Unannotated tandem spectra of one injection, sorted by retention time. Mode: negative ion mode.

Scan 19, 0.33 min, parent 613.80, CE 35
<mass>308.699</mass>
<h>1.000</h>

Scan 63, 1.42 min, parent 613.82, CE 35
<mass>469.245</mass>
<h>1.000</h>

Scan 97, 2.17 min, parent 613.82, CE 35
<mass>559.255</mass>
<h>1.000</h>

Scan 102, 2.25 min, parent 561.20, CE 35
<mass>537.366</mass>
<h>1.000</h>

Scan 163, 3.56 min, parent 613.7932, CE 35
<mass>352.414</mass>
<h>1.000</h>

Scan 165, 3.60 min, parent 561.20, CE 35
<mass>478.400</mass>
<h>1.000</h>

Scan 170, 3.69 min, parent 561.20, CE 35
<mass>328.375</mass>
<h>1.000</h>

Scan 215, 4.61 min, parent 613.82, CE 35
<mass>341.940</mass>
<h>1.000</h>

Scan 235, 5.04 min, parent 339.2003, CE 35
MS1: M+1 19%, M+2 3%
<mass>179.973 183.024 190.886 191.996 192.972 209.081 248.814 250.941 262.885 266.822 267.774 276.952 277.861 292.838 294.723 295.928 309.015 310.866 320.841 321.823</mass>
<h>0.011 0.055 0.141 0.048 0.120 0.013 0.168 0.021 0.014 0.023 0.010 0.013 0.013 0.033 1.000 0.164 0.037 0.066 0.178 0.171</h>

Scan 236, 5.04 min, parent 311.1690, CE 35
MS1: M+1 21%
<mass>113.018 183.045 184.132 185.197 197.113 198.840 223.829 225.176 226.045 237.074 238.835 247.228 251.048 254.067 264.918 267.026 281.033 283.051 290.921 291.868 292.910 293.933 309.054</mass>
<h>0.010 0.338 0.107 0.026 0.014 0.026 0.031 0.026 0.016 0.078 0.031 0.027 0.056 0.069 0.168 0.529 0.085 0.013 0.036 0.031 1.000 0.065 0.021</h>

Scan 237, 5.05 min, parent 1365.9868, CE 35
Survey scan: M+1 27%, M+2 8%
<mass>1105.948 1219.180 1276.034</mass>
<h>0.493 1.000 0.273</h>

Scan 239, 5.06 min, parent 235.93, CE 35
<mass>144.058 145.869 149.123 165.987 190.144 191.962 205.020 206.119 207.090 215.962 220.085 221.151</mass>
<h>0.113 1.000 0.104 0.036 0.083 0.524 0.187 0.179 0.125 0.033 0.039 0.139</h>

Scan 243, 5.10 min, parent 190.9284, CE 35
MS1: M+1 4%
<mass>102.910 146.820</mass>
<h>0.011 1.000</h>

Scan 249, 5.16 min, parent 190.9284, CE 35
<mass>102.870 146.852</mass>
<h>0.015 1.000</h>

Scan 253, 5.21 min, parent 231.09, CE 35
<mass>68.975 98.929 101.013 113.021 115.056 116.938 122.873 127.054 131.072 133.067 143.098 146.053 152.961 154.992 158.805 166.810 171.025 173.044 174.826 182.933 185.050 186.964 189.203 195.087 198.882 201.089 203.129 212.979 214.855 216.013</mass>
<h>0.020 0.087 0.188 0.079 0.038 1.000 0.013 0.018 0.077 0.135 0.026 0.037 0.086 0.011 0.077 0.021 0.084 0.039 0.020 0.019 0.086 0.267 0.046 0.035 0.015 0.029 0.318 0.323 0.026 0.036</h>

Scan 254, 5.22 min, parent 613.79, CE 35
<mass>261.931 468.857 495.733 523.988 525.781 541.314 555.387 566.477 567.715 569.571 590.381 591.439 594.976 596.112 605.454</mass>
<h>0.144 0.179 0.348 0.422 0.792 0.782 0.523 0.154 0.390 0.126 1.000 0.385 0.432 0.603 0.143</h>

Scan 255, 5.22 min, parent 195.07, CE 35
<mass>72.877 108.977 121.046 122.988 131.084 135.067 137.019 138.043 139.074 149.131 150.951 163.042 165.066 167.178 177.136</mass>
<h>0.045 0.459 0.019 0.097 0.044 0.049 0.097 0.023 0.022 0.313 0.215 0.011 0.180 0.030 1.000</h>

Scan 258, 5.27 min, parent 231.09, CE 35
<mass>87.060 96.855 98.998 101.001 102.869 106.864 113.008 114.912 117.042 122.863 127.156 131.121 133.111 139.095 143.048 145.147 153.001 156.969 159.006 165.094 167.071 170.975 172.965 177.148 182.971 185.094 187.084 187.955 200.961 203.085 213.055</mass>
<h>0.061 0.029 0.044 0.209 0.084 0.048 0.150 0.067 1.000 0.018 0.034 0.076 0.160 0.035 0.110 0.019 0.044 0.015 0.115 0.027 0.058 0.054 0.039 0.011 0.042 0.328 0.443 0.022 0.103 0.576 0.372</h>

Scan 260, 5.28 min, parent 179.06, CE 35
<mass>86.965 88.977 95.923 101.047 120.919 121.990 122.845 131.089 135.014 137.127 143.089 148.946 151.049 160.814 164.061</mass>
<h>0.056 0.107 0.063 0.018 0.073 0.026 0.055 0.148 1.000 0.036 0.079 0.136 0.077 0.189 0.068</h>

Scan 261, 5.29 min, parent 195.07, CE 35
<mass>72.949 92.901 96.920 109.025 120.979 123.149 134.899 137.015 139.156 146.831 149.033 153.087 165.113 167.047 177.075</mass>
<h>0.024 0.023 0.025 0.569 0.161 0.116 0.237 0.101 0.015 0.020 0.423 0.040 0.086 0.132 1.000</h>

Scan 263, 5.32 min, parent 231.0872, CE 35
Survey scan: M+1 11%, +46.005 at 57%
<mass>70.910 84.894 86.923 97.018 98.983 100.978 111.010 113.006 114.986 116.958 127.113 130.953 133.028 134.897 137.053 138.976 142.928 144.881 152.989 157.052 159.025 161.180 166.878 171.118 175.179 183.137 184.898 186.078 187.017 188.917 195.144 200.862 202.966 213.074 221.077</mass>
<h>0.053 0.019 0.047 0.013 0.157 0.203 0.025 0.080 0.036 1.000 0.018 0.072 0.064 0.040 0.074 0.011 0.019 0.042 0.038 0.114 0.056 0.076 0.033 0.040 0.021 0.055 0.348 0.033 0.318 0.013 0.029 0.118 0.265 0.605 0.020</h>

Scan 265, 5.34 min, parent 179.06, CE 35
<mass>86.883 88.980 100.871 105.871 109.147 113.049 118.978 121.035 123.056 130.977 133.149 134.960 137.106 142.921 149.014 151.002 161.089 164.035</mass>
<h>0.014 0.258 0.063 0.047 0.069 0.081 0.087 0.025 0.043 0.087 0.018 1.000 0.068 0.240 0.058 0.150 0.433 0.070</h>

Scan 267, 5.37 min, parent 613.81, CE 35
<mass>261.854 503.863 514.017 523.821 525.757 561.400 565.472 566.475 567.477 570.018 584.773 590.680 595.682 605.448</mass>
<h>0.260 0.853 0.248 0.152 0.766 1.000 0.528 0.092 0.409 0.440 0.452 0.561 0.991 0.537</h>

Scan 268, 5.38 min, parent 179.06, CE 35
<mass>71.031 87.045 88.949 100.973 112.910 115.126 117.075 119.098 133.126 134.971 136.107 137.140 149.107 150.871 161.003 162.050 164.015</mass>
<h>0.035 0.040 0.374 0.117 0.275 0.194 0.080 0.106 0.030 1.000 0.035 0.033 0.048 0.184 0.617 0.068 0.081</h>

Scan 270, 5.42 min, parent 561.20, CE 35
<mass>365.948 429.009 470.480 473.855 486.801 487.951 489.039 493.741 499.872 515.380 516.822 518.654 520.884 526.680 530.339 538.173 539.535 546.223 552.107</mass>
<h>0.082 0.185 0.260 0.333 0.230 0.149 0.352 0.340 0.088 0.683 0.100 0.113 0.184 0.142 0.119 1.000 0.082 0.119 0.064</h>

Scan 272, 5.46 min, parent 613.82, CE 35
<mass>363.331 368.192 371.317 512.555 513.538 523.702 525.810 539.552 565.511 567.905 569.272 569.923 586.968 591.193 595.856 604.407</mass>
<h>0.095 0.231 0.115 0.086 0.080 0.076 0.363 0.180 0.081 0.342 1.000 0.117 0.262 0.681 0.057 0.578</h>

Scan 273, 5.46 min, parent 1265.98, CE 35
<mass>906.064 1106.191 1242.186 1246.107</mass>
<h>0.131 1.000 0.093 0.414</h>

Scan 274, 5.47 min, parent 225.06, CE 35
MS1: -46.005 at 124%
<mass>95.033 111.070 121.933 127.018 137.157 139.003 151.976 157.048 162.911 164.804 168.870 177.012 178.966 180.958 188.809 195.105 205.115 206.894</mass>
<h>0.040 0.060 0.060 0.159 0.066 0.052 0.048 0.023 0.092 0.034 0.018 0.184 1.000 0.306 0.109 0.352 0.053 0.635</h>

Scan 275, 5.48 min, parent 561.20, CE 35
<mass>445.838 471.185 487.187 493.133 506.854 514.741 515.792 516.881 528.304 530.282 552.545</mass>
<h>0.324 0.989 0.177 0.177 0.203 0.235 0.385 1.000 0.598 0.280 0.267</h>

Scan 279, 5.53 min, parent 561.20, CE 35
<mass>358.940 413.445 466.820 472.978 488.731 514.878 515.756 517.012 517.720 526.909 531.974 538.382 539.650 542.964 552.319</mass>
<h>0.107 0.181 0.107 0.191 0.108 0.070 0.177 0.314 1.000 0.639 0.210 0.335 0.251 0.625 0.697</h>

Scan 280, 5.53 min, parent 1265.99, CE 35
<mass>1006.132 1106.059</mass>
<h>0.304 1.000</h>

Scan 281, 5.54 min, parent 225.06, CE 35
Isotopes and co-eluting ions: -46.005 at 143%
<mass>98.878 136.987 139.042 141.083 152.856 154.864 163.123 166.966 168.010 178.978 181.131 194.877 197.141 204.968 207.041 209.991</mass>
<h>0.062 0.080 0.063 0.038 0.065 0.045 0.137 0.110 0.013 1.000 0.038 0.262 0.142 0.074 0.554 0.037</h>

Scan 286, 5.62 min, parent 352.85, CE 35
<mass>146.872 190.913 218.881 234.889 262.900 264.835 279.099 280.738 306.894 309.099 325.076 334.818 338.002</mass>
<h>0.039 0.058 0.055 0.050 1.000 0.219 0.065 0.042 0.119 0.183 0.055 0.040 0.019</h>

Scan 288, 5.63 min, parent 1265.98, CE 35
<mass>469.923 1006.168 1105.864 1175.407</mass>
<h>0.117 0.108 1.000 0.195</h>

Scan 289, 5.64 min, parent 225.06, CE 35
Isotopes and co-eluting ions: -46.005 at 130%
<mass>103.068 123.043 126.955 132.920 149.134 151.013 152.876 177.140 179.003 181.116 195.055 197.071 205.223 207.015</mass>
<h>0.048 0.041 0.030 0.123 0.034 0.073 0.140 0.016 0.663 0.268 0.111 0.132 0.135 1.000</h>

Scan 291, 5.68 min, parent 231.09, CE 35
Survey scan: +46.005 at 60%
<mass>71.027 84.884 98.906 100.907 111.134 112.946 116.924 120.935 129.099 132.864 134.933 153.045 154.979 158.846 169.143 170.996 173.866 183.042 185.088 186.978 194.947 201.233 202.959 213.033</mass>
<h>0.020 0.119 0.127 0.209 0.022 0.163 1.000 0.051 0.025 0.142 0.022 0.138 0.065 0.070 0.021 0.126 0.025 0.036 0.628 0.220 0.061 0.038 0.247 0.293</h>

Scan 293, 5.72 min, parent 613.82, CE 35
<mass>387.258 467.783 480.048 510.342 525.442 541.265 542.325 542.964 563.640 567.781 590.147 590.784 592.446</mass>
<h>0.086 0.508 0.121 0.292 0.501 0.843 0.094 0.264 0.187 1.000 0.141 0.139 0.318</h>

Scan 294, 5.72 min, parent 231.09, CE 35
<mass>70.998 96.995 98.892 100.879 106.859 113.108 114.955 116.997 133.034 141.039 144.968 152.996 155.119 156.877 168.922 171.078 173.163 185.064 187.001 203.133 211.142 213.000</mass>
<h>0.018 0.055 0.118 0.116 0.035 0.122 0.048 1.000 0.161 0.023 0.029 0.092 0.017 0.086 0.035 0.077 0.025 0.282 0.181 0.186 0.063 0.573</h>

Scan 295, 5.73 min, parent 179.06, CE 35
<mass>87.079 88.921 107.016 112.895 125.036 131.060 134.951 142.958 149.066 150.980 161.015 164.208</mass>
<h>0.087 0.226 0.072 0.150 0.075 0.045 1.000 0.351 0.114 0.119 0.590 0.226</h>

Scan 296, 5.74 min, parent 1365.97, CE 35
<mass>1083.752</mass>
<h>1.000</h>

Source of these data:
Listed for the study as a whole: food metagenome, blank sample
Instrument: LTQ-FT (Thermo Fisher Scientific)
Sample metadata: organism: food metagenome; food: Yogurt
Data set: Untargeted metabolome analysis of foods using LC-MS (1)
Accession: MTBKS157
